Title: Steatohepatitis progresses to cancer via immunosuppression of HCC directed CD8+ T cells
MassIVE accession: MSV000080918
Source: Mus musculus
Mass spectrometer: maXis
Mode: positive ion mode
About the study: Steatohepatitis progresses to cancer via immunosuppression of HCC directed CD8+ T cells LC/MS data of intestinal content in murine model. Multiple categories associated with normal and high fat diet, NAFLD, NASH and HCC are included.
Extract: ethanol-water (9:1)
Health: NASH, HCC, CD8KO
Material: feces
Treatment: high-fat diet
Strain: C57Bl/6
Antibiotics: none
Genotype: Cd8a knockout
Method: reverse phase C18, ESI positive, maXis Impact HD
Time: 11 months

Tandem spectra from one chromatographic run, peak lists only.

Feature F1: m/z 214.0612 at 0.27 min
strong (>30%): 214.0624
medium (5-30%): 173.0408
weak (<5%): 189.9925 111.0701 118.0656 149.1043 195.0631 117.9872 197.1297 188.0248 162.0128 197.0609 81.0430

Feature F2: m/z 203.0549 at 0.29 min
strong (>30%): 203.0546
medium (5-30%): 85.0280 186.0774 86.0956 126.0552 138.0556 144.0682
weak (<5%): 100.0757 145.0509 187.1105 147.1180 158.1355 187.0741 186.1142

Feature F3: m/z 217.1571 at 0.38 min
strong (>30%): 217.1576
medium (5-30%): 200.1299 118.0903 130.0862 158.0872 154.1238
weak (<5%): 173.1268 199.1483 128.1089 86.0946 182.0833 129.0993 172.1638 188.0948

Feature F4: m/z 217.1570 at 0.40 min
strong (>30%): 217.1569
medium (5-30%): 200.1309 129.1048 147.1140 86.0965 118.0860 130.0883 132.1113 199.0229 193.0157 84.0807 116.0703
weak (<5%): 137.1400 200.1067

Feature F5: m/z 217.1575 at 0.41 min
strong (>30%): 217.1572
medium (5-30%): 130.0890 86.0954 200.1283 201.1229 200.0912 118.0922 116.0736 126.0926 174.9826 132.1081
weak (<5%): 85.0312 176.9845 100.0791

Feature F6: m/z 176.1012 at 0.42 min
strong (>30%): 159.0787 130.0521 176.1009 118.0876
medium (5-30%): 116.0714 130.0891 84.0438 129.1053 113.0712 134.0491 157.0966 130.1095 160.0798 88.0404

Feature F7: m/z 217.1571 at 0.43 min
strong (>30%): 217.1556
medium (5-30%): 200.1301 100.0786 118.0876 154.1247 129.1031 201.1236 209.0950 86.0995 84.0804 116.0700 137.0298 158.0739 199.1174

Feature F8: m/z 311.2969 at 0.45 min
strong (>30%): 311.2969 132.1028 182.0837 294.1041 265.2562 276.0962
medium (5-30%): 247.2462 266.2630 165.0575 111.1177 136.0758 309.2804 135.1177 86.0966

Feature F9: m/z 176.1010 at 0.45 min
strong (>30%): 159.0783 130.0520
medium (5-30%): 130.0899 113.0720 129.1014 118.0882 158.0872 83.0599 85.0301 157.0608 116.0728 123.0839 142.0878
weak (<5%): 110.0701

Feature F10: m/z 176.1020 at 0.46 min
strong (>30%): 159.0781 176.0997 130.0884
medium (5-30%): 160.0773 113.0690 130.0479 129.0671 118.0882 98.9741 115.0903 129.1039 114.0552 134.0450 111.0546

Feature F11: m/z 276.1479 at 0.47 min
strong (>30%): 276.1472 230.1430 132.1070
medium (5-30%): 86.0977 212.1286 258.1392 214.1428 187.1098 248.1537 84.0804 85.0286 112.0382 183.0724 261.0828

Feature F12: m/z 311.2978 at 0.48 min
strong (>30%): 294.1040 311.2958 265.2558 276.0878 247.2466 182.0832 136.0782 121.1026 263.2375 132.1040
medium (5-30%): 81.0701 86.0968 111.1178 165.0564

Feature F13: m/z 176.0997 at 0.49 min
strong (>30%): 176.0986 159.0771 130.0514
medium (5-30%): 129.1034 84.0449 157.0950 118.0877 157.0638 160.0790 113.0719 150.9728 149.0091 97.0260 112.0231

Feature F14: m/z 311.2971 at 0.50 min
strong (>30%): 311.2968 294.1044 276.0941 132.1028 182.0819 265.2525
medium (5-30%): 247.2455 263.2408 135.1182 165.0542 136.0791 111.1172 81.0694 183.0850

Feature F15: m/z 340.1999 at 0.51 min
strong (>30%): 132.1039
medium (5-30%): 159.0278 86.0974 182.0819 166.0901 213.1278 331.2117 120.0803 137.0508 159.0795
weak (<5%): 207.0804 274.0925 208.1182

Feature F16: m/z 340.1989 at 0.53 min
strong (>30%): 132.1039
medium (5-30%): 133.1066 86.0960 166.0877 136.0770 132.0692 159.0311 211.1002 118.0916
weak (<5%): 235.1529 304.1605 175.9926 182.0815 186.0603

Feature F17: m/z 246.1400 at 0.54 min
strong (>30%): 246.1369 200.1295 229.1206 228.1313 113.0356 86.0982
medium (5-30%): 183.1146 131.0614 182.1119 166.1284 118.0840 116.0748 129.1034 203.8553

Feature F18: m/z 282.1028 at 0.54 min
strong (>30%): 264.0925 246.0821
medium (5-30%): 150.0571 154.0867 132.1009 182.0777 134.0618 133.0989 148.0638 218.0929 152.0574 86.0951 133.0325 131.0573

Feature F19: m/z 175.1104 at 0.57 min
strong (>30%): 129.1039 130.0532 159.0781 175.1123 118.0857 84.0454 157.0980
medium (5-30%): 130.0891 111.0442 85.9466 118.0617 104.0703 114.0557 122.0164

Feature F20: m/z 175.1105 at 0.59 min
strong (>30%): 175.1106 129.1038 130.0522 130.0875
medium (5-30%): 159.0751 118.0875 158.0833 86.0973 84.0451 102.0547 157.0989 133.0014 151.0892 147.1136

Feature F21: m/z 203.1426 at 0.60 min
strong (>30%): 203.1409 86.0958 186.0805 158.1242 126.0559 144.0697
medium (5-30%): 138.0587 177.0776 169.0556 197.1375 188.1264 157.0495 159.9682 168.0735

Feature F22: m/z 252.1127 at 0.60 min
strong (>30%): 137.0466 136.0644 252.1145
medium (5-30%): 120.0841 161.0734 155.0371 121.0449 98.9743 242.1494 229.0188 143.0786 127.0576 232.0383 96.0441

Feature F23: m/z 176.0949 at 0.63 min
strong (>30%): 176.0936 84.0450 130.0869 159.0775 129.1039
medium (5-30%): 130.0479 118.0867 160.0778 149.0127 131.0520 147.1208 130.1221 140.0816 135.0066

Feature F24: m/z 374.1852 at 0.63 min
strong (>30%): 166.0878 120.0829 201.1263 132.1018
medium (5-30%): 339.2850 200.1432 129.0998 182.0818 136.0729 263.2407 86.0973 196.0647 127.0506 153.0902

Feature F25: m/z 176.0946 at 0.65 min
strong (>30%): 176.0953 84.0444 130.0887
medium (5-30%): 130.0535 129.1056 159.0798 131.0921 149.0133 118.0884 157.1008 132.1001 131.0593 113.0709 104.0707

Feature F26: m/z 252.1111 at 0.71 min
strong (>30%): 136.0631 137.0481
medium (5-30%): 183.0081 205.0961 180.0678 161.0732 117.0529 138.1063 168.0633 113.9518 206.1017 97.9675 125.0467 205.0315

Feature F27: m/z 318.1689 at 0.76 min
strong (>30%): 316.1393 318.1674 143.1171 316.1061
medium (5-30%): 316.1895 215.1403 86.0965 151.0607 173.0973 148.0627 187.1499 185.1300 116.0697 166.0930

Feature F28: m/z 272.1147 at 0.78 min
strong (>30%): 272.1116
medium (5-30%): 255.1378 126.0689 134.9486 132.0870 116.0694 151.1552 222.0371 169.1379 103.0063 165.0468 238.1399 159.1205 173.0938

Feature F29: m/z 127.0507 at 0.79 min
strong (>30%): 127.0494
medium (5-30%): 84.9595 84.0431 110.0218 118.9425 104.1372 110.0706

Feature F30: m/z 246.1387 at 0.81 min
strong (>30%): 246.1389 228.1255 200.1319 229.1215 131.0588
medium (5-30%): 118.0883 182.1208 86.0952 166.0854 132.1070 129.1092 149.0114 172.0841 201.1335

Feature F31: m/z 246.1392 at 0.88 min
strong (>30%): 246.1353 200.1303 228.1282 182.1197 229.1201
medium (5-30%): 187.1105 166.0971 86.0941 230.1376 140.1091 141.1005 218.1550 147.1163 166.0744

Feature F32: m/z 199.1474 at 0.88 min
strong (>30%): 199.1477 181.1368
medium (5-30%): 166.0216 151.1214 154.1306 180.0889 183.1410 177.0060 152.1343 113.1091 117.0575 176.1116 128.0645 158.9742

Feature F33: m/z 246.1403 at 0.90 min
strong (>30%): 246.1385 229.1181
medium (5-30%): 166.0908 200.1282 129.1031 228.1227 84.0811 131.0603 211.1159 86.0961 187.1108 218.1393 212.0943 132.1017

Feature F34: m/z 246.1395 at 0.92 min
strong (>30%): 246.1416 200.1300 212.0926
medium (5-30%): 86.0963 166.0907 228.1211 187.1083 229.1231 87.0553 131.0544 141.1031 226.0711 201.1357 230.0596

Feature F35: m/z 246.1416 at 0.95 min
strong (>30%): 200.1355 229.1195 228.1341 187.1114 86.0962 212.0943 147.1168 230.1219 126.0556 166.0881 182.1139 225.1256
medium (5-30%): 173.0203 129.1068

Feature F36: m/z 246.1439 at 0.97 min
strong (>30%): 86.0975 200.1293 212.0950 228.1372 166.0892 187.1064 230.1074 182.1160
medium (5-30%): 167.0889 229.1223 147.1153 132.1062 131.0553 190.0729

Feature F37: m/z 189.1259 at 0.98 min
strong (>30%): 189.1255 86.0967 143.1181
medium (5-30%): 132.1029 130.0854 75.0569 142.1237
weak (<5%): 144.0032 148.1006 172.1096 172.0983 171.0118 171.1124 167.0216

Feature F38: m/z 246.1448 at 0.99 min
strong (>30%): 229.1226 228.1308 212.0935 200.1286 187.1113 166.0868 211.1082
medium (5-30%): 171.1185 86.0975 143.1195 175.0794 238.1249 100.0767 101.0772

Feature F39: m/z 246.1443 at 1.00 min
strong (>30%): 246.1417 166.0868
medium (5-30%): 212.0922 229.1188 141.1028 228.1328 187.0999 86.0947 135.1181 118.0882 200.1345 227.1064 132.1020 120.0830

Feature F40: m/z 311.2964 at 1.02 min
strong (>30%): 311.2962 265.2577 247.2451
medium (5-30%): 81.0696 263.2398 245.2316 266.2603 135.1189 309.2831 97.1002 97.0660 83.0855 95.0871 248.2478

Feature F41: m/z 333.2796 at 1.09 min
strong (>30%): 166.0875 120.0815
medium (5-30%): 331.2611 333.2796 167.0906 121.0861 185.1330 189.0898 130.0494 199.1467 169.0981 201.1204 229.1222
weak (<5%): 131.0509

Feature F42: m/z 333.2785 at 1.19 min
strong (>30%): 166.0883 120.0817
medium (5-30%): 167.0911 121.0840 333.2783 331.2623 215.1398 157.1373 201.1283 86.0980
weak (<5%): 147.1197 147.0779

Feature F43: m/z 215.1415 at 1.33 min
strong (>30%): 215.1437 198.1155 200.1348
medium (5-30%): 116.0722 198.0804 118.0882 212.1200 192.1360 154.1251 176.1359 192.1105 117.0742 161.0359 189.0842

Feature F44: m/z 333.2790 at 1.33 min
strong (>30%): 166.0875 333.2798 331.2645 147.0793
medium (5-30%): 120.0823 167.0916 157.1340 185.1317 187.1458 183.1134 173.1277 215.1409 275.0793 271.2413

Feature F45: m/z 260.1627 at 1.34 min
strong (>30%): 243.1383 260.1591 242.1522 197.1322 132.1019
medium (5-30%): 86.0966 84.0449 196.1445 244.1384 129.0675 143.1196 171.1161 127.0523 157.1399

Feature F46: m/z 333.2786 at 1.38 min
strong (>30%): 331.2622 166.0893 333.2765 86.0968 187.1459 201.1254 243.1345 215.1470 299.1641 120.0809
medium (5-30%): 185.1267 187.1114 217.0804 149.0612

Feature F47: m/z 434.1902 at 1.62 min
strong (>30%): 434.1870
medium (5-30%): 169.0986 432.2088 374.1702 201.0735 392.1864 323.1597 116.0738 86.0971 217.1578
weak (<5%): 129.1071 306.1272 420.1937 415.2122

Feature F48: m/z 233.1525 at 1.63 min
strong (>30%): 233.1519
medium (5-30%): 132.1035 187.1447 86.0969 215.1409 85.0273 87.0980 173.0843
weak (<5%): 120.0847 142.0887 142.0703 214.0533 129.0999 113.0603

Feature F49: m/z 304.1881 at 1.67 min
strong (>30%): 157.1361 86.0969 185.1302 302.1721 116.0713 215.1409 304.1848 187.1470 84.0443 173.0587
medium (5-30%): 159.0925 127.0540 132.1018 187.1046

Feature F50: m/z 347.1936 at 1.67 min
strong (>30%): 86.0965 295.1693 201.1256 213.1628 345.2047 229.1217 186.1154 200.1412 185.1680 313.1778 228.1354 216.0991 168.1065 329.1819

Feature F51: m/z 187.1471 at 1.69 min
strong (>30%): 86.0959 187.1451 147.1133
medium (5-30%): 129.1040 146.0613 130.0874 132.1057 143.1175 84.0786 144.0801 140.0716 148.1201
weak (<5%): 168.1088

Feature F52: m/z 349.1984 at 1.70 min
strong (>30%): 295.1686 186.1171 349.1974 86.0959 347.1866 229.1192 216.1012 200.1424 150.0928 204.1248 313.1732 331.1869 173.1315 231.1318

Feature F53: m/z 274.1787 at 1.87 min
strong (>30%): 157.0997 129.1042 143.0842 86.0968 133.0329
medium (5-30%): 132.1020 116.0716 118.0870 158.1029 115.0879 136.0770 130.0862 187.0689 84.0808

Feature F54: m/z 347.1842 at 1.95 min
strong (>30%): 347.1832 126.0921 232.1201
medium (5-30%): 345.2079 228.1340 211.1460 186.1153 201.1279 86.0959 129.1026 217.0872 301.1827 147.1126 136.0773

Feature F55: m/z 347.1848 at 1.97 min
strong (>30%): 347.1826 126.0925 186.1144 86.0972 232.1234 345.2050 229.1224
medium (5-30%): 136.0780 228.1348 116.0707 183.1169 211.1456 84.0808 168.1054

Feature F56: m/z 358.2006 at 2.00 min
strong (>30%): 86.0964 116.0708 358.1990 227.1772 340.1902 199.1826 209.0953
medium (5-30%): 132.1029 229.1585 200.1310 247.1330 181.0987 129.1041 245.1157

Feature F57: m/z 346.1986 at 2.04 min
strong (>30%): 229.1212 344.1848 116.0719 346.1947 86.0969 227.1788 199.1808 201.1282
medium (5-30%): 327.1840 232.1216 129.1029 185.0961 217.1548 183.1205

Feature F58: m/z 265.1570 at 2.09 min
strong (>30%): 120.0820 265.1574
medium (5-30%): 121.0852
weak (<5%): 219.1494

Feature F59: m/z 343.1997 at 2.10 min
strong (>30%): 86.0964 227.1773 200.1418 228.1364 199.1840 116.0726 326.1770 343.2005
medium (5-30%): 114.0555 215.1413 229.1533 211.1123 209.0954 155.1190

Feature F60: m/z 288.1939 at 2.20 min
strong (>30%): 129.1044 157.0992 143.1201 116.0718 171.1141 288.1947 86.0957 132.1035
medium (5-30%): 130.1070 158.1033 87.0996 120.0816 172.1170
weak (<5%): 133.1073

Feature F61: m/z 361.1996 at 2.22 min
strong (>30%): 361.1992 132.1029 359.2309 183.1153 225.1613 232.1216 201.1253 86.0967 246.1354 341.2203 118.0877 342.2051
medium (5-30%): 229.1196 197.1316

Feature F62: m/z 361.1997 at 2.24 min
strong (>30%): 361.1986 118.0873 225.1626 232.1191 215.1427 86.0966 201.1246 197.1322 132.1031 359.2281 342.2066 229.1210 116.0724 183.1157

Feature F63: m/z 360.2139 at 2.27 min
strong (>30%): 360.2101 243.1366 215.1426 118.0880 86.0968 197.1316 342.2043 228.1369 116.0704 232.1229
medium (5-30%): 132.1035 229.1217 126.0922 242.1525

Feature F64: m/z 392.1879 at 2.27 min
strong (>30%): 86.0963 392.1891 116.0707 277.1569 249.1640 136.0771 150.0598 120.0811
medium (5-30%): 245.1168 261.1624 243.1353 197.1342 215.1399 374.1768

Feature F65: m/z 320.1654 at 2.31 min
strong (>30%): 320.1666 116.0716 86.0961 187.1100 159.1148 173.1301 318.2034 177.1051 143.1207 201.1244 155.0820
medium (5-30%): 171.1160 120.0809 127.0859

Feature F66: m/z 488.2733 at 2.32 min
strong (>30%): 488.2697 86.0965
medium (5-30%): 116.0704 215.1412 247.1142 486.2589 486.7690 230.1416 228.1356 243.1346 470.2666 357.1776 187.1080 129.1062

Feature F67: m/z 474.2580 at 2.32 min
strong (>30%): 474.2593 244.0952 86.0962
medium (5-30%): 472.2757 343.1659 129.1031 215.1427 357.1820 187.1096 201.1260 471.2332 246.1509 471.7501 456.2434

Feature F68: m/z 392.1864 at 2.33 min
strong (>30%): 392.1864 245.1162 213.1630 120.0807
medium (5-30%): 136.0776 116.0717 86.0964 261.1610 216.0900 240.0878 243.1368 300.1100 185.1669 277.1578

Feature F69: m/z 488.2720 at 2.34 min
strong (>30%): 488.2694 86.0968 215.1406
medium (5-30%): 486.2890 357.1748 229.1207 247.1120 244.1328 358.1770 228.1396 286.1451 102.0574 116.0710 261.1558

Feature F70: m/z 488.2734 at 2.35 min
strong (>30%): 488.2669 215.1391 86.0967
medium (5-30%): 486.2976 247.1147 486.2610 116.0724 136.0787 258.1097 485.2656 486.7730 132.1026 216.1436 399.2264

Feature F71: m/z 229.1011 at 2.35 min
strong (>30%): 229.0997 183.0941
medium (5-30%): 182.0836 132.1039 86.0981 142.0703 136.0754 194.1454 211.1217 114.1070 157.1350 132.0861 133.0852 140.1472

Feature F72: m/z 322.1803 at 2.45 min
strong (>30%): 322.1839 120.0816 116.0721 294.1841 320.1581
medium (5-30%): 86.0963 177.1036 129.1057 151.1233 223.1114 104.0529 166.0916 201.1304 173.1340

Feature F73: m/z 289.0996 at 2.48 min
strong (>30%): 289.0994
medium (5-30%): 86.0953 287.1679 243.0940
weak (<5%): 213.1632 271.0995 227.1198 160.0734 147.1157 146.0648 248.1198 239.1451 209.1292 269.1581

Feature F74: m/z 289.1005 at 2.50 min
strong (>30%): 289.1003
medium (5-30%): 86.0951 287.1585 227.1223 209.1325
weak (<5%): 242.1754 85.0383 184.1329 271.0894 158.0846 129.1008 215.1470 173.0931 244.1543

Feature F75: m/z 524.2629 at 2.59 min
strong (>30%): 524.2611
medium (5-30%): 522.2635 120.0820 116.0702 208.0974 178.0878 229.1580 521.2819 215.1399 409.2044 345.1811 244.1212 440.2203 190.0880

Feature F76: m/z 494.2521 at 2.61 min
strong (>30%): 494.2511
medium (5-30%): 178.0880 214.1091 120.0811 491.2601 196.0981 116.0721 492.2428 215.1418 379.1875 440.2217 345.1805 86.0970 297.1613

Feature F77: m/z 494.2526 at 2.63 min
strong (>30%): 494.2533
medium (5-30%): 214.1110 178.0882 379.1884 215.1430 120.0834 440.2243 492.2401 196.0983 116.0713 491.2789 136.0766 325.1537 345.1822

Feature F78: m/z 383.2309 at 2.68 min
strong (>30%): 155.0833 127.0875 383.2305 268.1682 116.0715 86.0967 123.0559 120.0818 215.1412 263.1410
medium (5-30%): 129.1048 139.0513 365.1739 381.2190

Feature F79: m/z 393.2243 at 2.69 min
strong (>30%): 393.2239 273.1822 86.0956 120.0825 136.0778 209.0935 263.1420 259.0861 181.0980 166.0879 128.1082
medium (5-30%): 235.1475 231.1716 228.1418

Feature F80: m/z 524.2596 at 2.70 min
strong (>30%): 524.2630 120.0821 522.2490 86.0968
medium (5-30%): 522.2867 228.1361 521.2565 521.3052 522.7417 215.1404 345.1840 247.1088 129.1034 472.2421

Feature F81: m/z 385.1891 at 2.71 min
strong (>30%): 385.1899 383.1856 123.0562 263.1432 383.2267
medium (5-30%): 155.0833 86.0965 268.1671 120.0810 127.0870 116.0728 139.0519 240.1766 129.1023

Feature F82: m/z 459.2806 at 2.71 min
strong (>30%): 215.1407 86.0955 459.2816 201.1266 342.2037 229.1554 116.0713 457.2651 457.2812 213.1267 229.1228 231.1736 233.1521 243.1394

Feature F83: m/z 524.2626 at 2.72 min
strong (>30%): 524.2622 522.2862 136.0770
medium (5-30%): 120.0819 213.1263 521.2811 86.0964 300.1303 116.0736 187.1110 132.0850 217.1251 235.1453 485.2650

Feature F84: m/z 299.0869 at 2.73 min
strong (>30%): 299.0873 255.0977 143.1197 297.1843 86.0958
medium (5-30%): 171.1133 139.0538 214.0585 213.0519 221.1094 132.1029 256.1007 130.0643 251.1541

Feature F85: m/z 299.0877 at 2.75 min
strong (>30%): 299.0869 255.0975 171.1159
medium (5-30%): 143.1190 86.0958 116.0722 297.1797 213.0506 139.0515 120.0785 132.1028 110.0720 193.1420 136.0726

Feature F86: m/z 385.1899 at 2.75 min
strong (>30%): 385.1897 383.1826 123.0570 268.1655 86.0978 155.0838 127.0890 383.2322
medium (5-30%): 263.1386 116.0728 120.0824 84.0798 136.0782 139.0529

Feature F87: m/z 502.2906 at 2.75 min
strong (>30%): 502.2913 86.0971 213.1259 371.1956 500.3137 215.1381 500.2686 422.1746
medium (5-30%): 385.2133 143.1172 201.1245 171.1179 129.1058 245.1878

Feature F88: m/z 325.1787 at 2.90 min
strong (>30%): 126.0930 182.0832 116.0693 136.0802 127.0966 137.0604
medium (5-30%): 86.0961 120.0781 132.1056 165.0526 164.0713 165.0694 195.1196 190.0888

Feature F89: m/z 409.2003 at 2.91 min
strong (>30%): 409.2003 280.1205 243.1363
medium (5-30%): 213.1246 86.0967 166.0888 215.1400 120.0813 116.0722 140.1078 273.1598 407.2289 234.1162 174.0924

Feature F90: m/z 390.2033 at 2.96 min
strong (>30%): 390.2036
medium (5-30%): 120.0830 388.2217 116.0697 86.0956 291.1754 228.1381 293.1504 313.1545 262.1181 205.1001 130.0669 265.1193 376.1986

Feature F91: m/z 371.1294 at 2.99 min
strong (>30%): 166.0885 291.1725 148.0765
medium (5-30%): 292.1739 116.0723 273.1609 86.0964 371.1287 140.0714 215.1391 228.0352 369.2176 167.0922
weak (<5%): 129.0657
